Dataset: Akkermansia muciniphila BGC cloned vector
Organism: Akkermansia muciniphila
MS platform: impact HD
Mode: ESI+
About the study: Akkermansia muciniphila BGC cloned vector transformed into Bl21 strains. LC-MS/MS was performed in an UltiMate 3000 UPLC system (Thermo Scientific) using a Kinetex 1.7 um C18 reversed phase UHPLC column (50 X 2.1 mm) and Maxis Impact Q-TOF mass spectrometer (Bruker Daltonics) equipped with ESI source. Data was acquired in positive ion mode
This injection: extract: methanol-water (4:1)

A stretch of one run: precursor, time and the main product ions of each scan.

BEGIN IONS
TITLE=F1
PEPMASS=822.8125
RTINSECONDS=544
822.8126 100
820.3123 3
820.0617 4
819.8168 4
819.5640 6
819.3082 6
819.0668 2
808.5503 2
775.5355 2
739.0098 2
533.3470 2
525.3540 2
496.3268 2
489.3146 2
467.3109 3
447.2947 2
175.1332 3
117.0927 5
END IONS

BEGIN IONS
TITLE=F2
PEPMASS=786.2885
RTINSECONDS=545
786.2890 100
783.7856 5
783.5377 3
783.2856 5
783.0359 6
782.7906 3
782.5426 3
739.2607 3
738.7592 3
738.5049 3
685.4642 3
583.3928 3
554.3702 3
513.0079 2
475.3107 3
408.2602 3
233.1760 2
157.1232 4
END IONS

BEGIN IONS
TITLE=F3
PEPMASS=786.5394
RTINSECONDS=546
786.5392 100
784.2087 3
783.5400 3
783.2895 4
783.0336 3
775.5361 5
775.2792 4
775.0314 3
764.5236 3
739.0109 4
722.4756 5
583.3936 3
554.3745 7
467.3089 5
409.2656 3
186.1237 5
175.1341 3
117.0913 4
END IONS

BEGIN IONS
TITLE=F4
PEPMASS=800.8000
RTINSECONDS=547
800.7998 100
798.5406 9
798.2950 14
798.0516 18
797.7925 32
797.5450 36
797.2953 38
797.0445 14
787.0364 6
786.7931 11
786.5367 21
786.2922 26
786.0376 16
783.2800 8
233.1791 7
186.1251 11
175.1334 9
117.0904 7
END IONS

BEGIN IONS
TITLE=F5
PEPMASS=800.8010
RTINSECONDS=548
800.7980 100
798.5549 6
798.2975 12
798.0424 15
797.7913 19
797.5447 34
797.2974 24
797.0446 18
787.0385 6
786.7943 6
786.5415 16
786.2918 16
786.0364 9
233.1772 6
166.1291 7
157.1214 7
117.0915 8
87.0463 6
END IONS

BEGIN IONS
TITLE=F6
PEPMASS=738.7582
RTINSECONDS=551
738.7579 100
736.5007 1
735.7567 2
735.5018 2
735.2532 2
724.4963 1
724.2482 1
699.4804 1
641.4371 1
612.4113 1
525.3497 1
496.3285 2
473.9865 1
467.3070 1
438.7932 1
438.2856 1
409.2715 1
117.0912 1
END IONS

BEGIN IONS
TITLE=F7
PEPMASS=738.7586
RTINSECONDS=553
738.7593 100
736.5045 1
736.2510 1
736.0059 1
735.7576 2
735.5050 1
735.2591 1
724.4932 2
724.2525 2
723.9987 2
720.7484 1
612.4174 1
583.3926 1
525.3387 1
409.7700 1
409.2691 1
362.9276 1
226.9522 6
END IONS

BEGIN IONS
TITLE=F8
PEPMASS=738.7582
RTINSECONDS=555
738.7598 100
735.5005 4
724.5000 4
724.2426 7
723.9973 4
702.8683 3
634.8834 3
566.8882 9
498.8968 4
430.9119 22
363.9375 3
362.9262 25
294.9363 5
267.1761 3
264.9292 5
226.9517 70
158.9631 15
90.9775 6
END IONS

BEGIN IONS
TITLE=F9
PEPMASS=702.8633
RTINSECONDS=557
700.4855 3
657.4426 3
564.5062 4
563.5059 7
560.4668 3
559.4725 4
538.4937 3
430.9102 11
362.9265 12
294.9399 4
227.9540 4
226.9511 89
185.0755 5
184.0737 100
164.0085 9
158.9647 22
90.9766 7
86.0976 5
END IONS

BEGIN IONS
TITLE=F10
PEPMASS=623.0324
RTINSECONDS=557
623.0327 100
558.0169 28
541.0081 9
540.0059 87
478.9866 4
477.9872 29
475.9911 19
457.9862 5
455.9867 18
415.9728 10
413.9766 11
411.9822 5
395.9680 6
393.9718 16
351.9615 8
331.9540 7
289.9438 8
287.9514 5
END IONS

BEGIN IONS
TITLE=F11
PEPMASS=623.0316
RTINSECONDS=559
623.0318 100
559.0209 3
558.0184 28
541.0101 8
540.0065 83
478.9884 3
477.9896 35
475.9928 18
457.9844 5
455.9884 16
415.9752 12
413.9759 11
393.9705 12
351.9594 5
333.9489 4
331.9537 6
290.9277 4
289.9446 5
END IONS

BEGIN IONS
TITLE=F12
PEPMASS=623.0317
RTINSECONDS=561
623.0324 100
558.0154 32
541.0062 8
540.0056 94
477.9894 31
475.9932 24
457.9818 5
455.9847 18
415.9715 12
413.9764 14
395.9681 5
393.9705 21
353.9576 5
351.9585 11
333.9497 4
331.9545 10
329.9595 4
289.9449 7
END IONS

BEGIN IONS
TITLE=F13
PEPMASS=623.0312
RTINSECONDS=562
623.0327 100
559.0179 4
558.0151 28
541.0107 10
540.0064 87
477.9887 36
475.9930 20
457.9823 5
455.9882 20
415.9705 11
413.9760 12
393.9708 17
351.9608 8
333.9516 4
331.9530 8
329.9587 5
290.9276 5
289.9426 6
END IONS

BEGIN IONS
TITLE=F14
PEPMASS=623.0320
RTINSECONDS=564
623.0321 100
558.0167 27
541.0085 8
540.0061 79
477.9880 31
475.9937 17
457.9805 5
455.9869 12
415.9725 11
413.9772 12
393.9694 15
373.9633 4
351.9589 6
331.9535 10
329.9581 4
289.9422 4
END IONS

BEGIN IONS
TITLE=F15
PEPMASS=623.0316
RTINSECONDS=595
623.0322 100
558.0157 27
541.0070 11
540.0049 84
477.9889 33
475.9924 18
457.9811 6
455.9872 15
415.9734 12
413.9770 12
393.9709 19
373.9652 4
351.9590 6
331.9544 9
290.9277 4
289.9438 5
287.9480 4
125.9916 4
END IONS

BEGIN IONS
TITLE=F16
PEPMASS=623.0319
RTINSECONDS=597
623.0323 100
558.0156 26
541.0053 9
540.0063 82
478.9899 4
477.9898 29
475.9953 17
457.9843 4
455.9883 14
415.9711 10
413.9760 11
393.9702 17
353.9556 4
351.9609 6
331.9545 10
291.9381 3
289.9421 4
END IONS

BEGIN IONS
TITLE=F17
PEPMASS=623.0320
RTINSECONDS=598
623.0323 100
559.0195 3
558.0170 26
541.0094 9
540.0055 78
477.9899 30
475.9941 17
457.9839 4
455.9885 13
415.9716 12
413.9766 10
395.9651 3
393.9699 15
353.9567 4
351.9595 7
331.9546 8
289.9437 4
269.9369 3
END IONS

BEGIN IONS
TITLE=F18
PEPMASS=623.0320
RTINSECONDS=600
623.0314 100
559.0198 4
558.0169 25
541.0070 10
540.0058 76
477.9898 29
475.9931 17
457.9836 5
455.9884 14
415.9730 10
413.9767 11
393.9702 18
373.9659 4
353.9560 4
351.9602 5
331.9536 8
289.9436 5
END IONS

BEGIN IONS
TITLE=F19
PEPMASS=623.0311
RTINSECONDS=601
623.0316 100
559.0185 4
558.0150 24
541.0068 11
540.0052 81
477.9891 33
475.9934 17
457.9822 4
455.9861 15
415.9709 11
413.9765 12
393.9704 18
373.9641 4
353.9536 4
351.9587 6
331.9533 10
289.9434 5
287.9464 4
END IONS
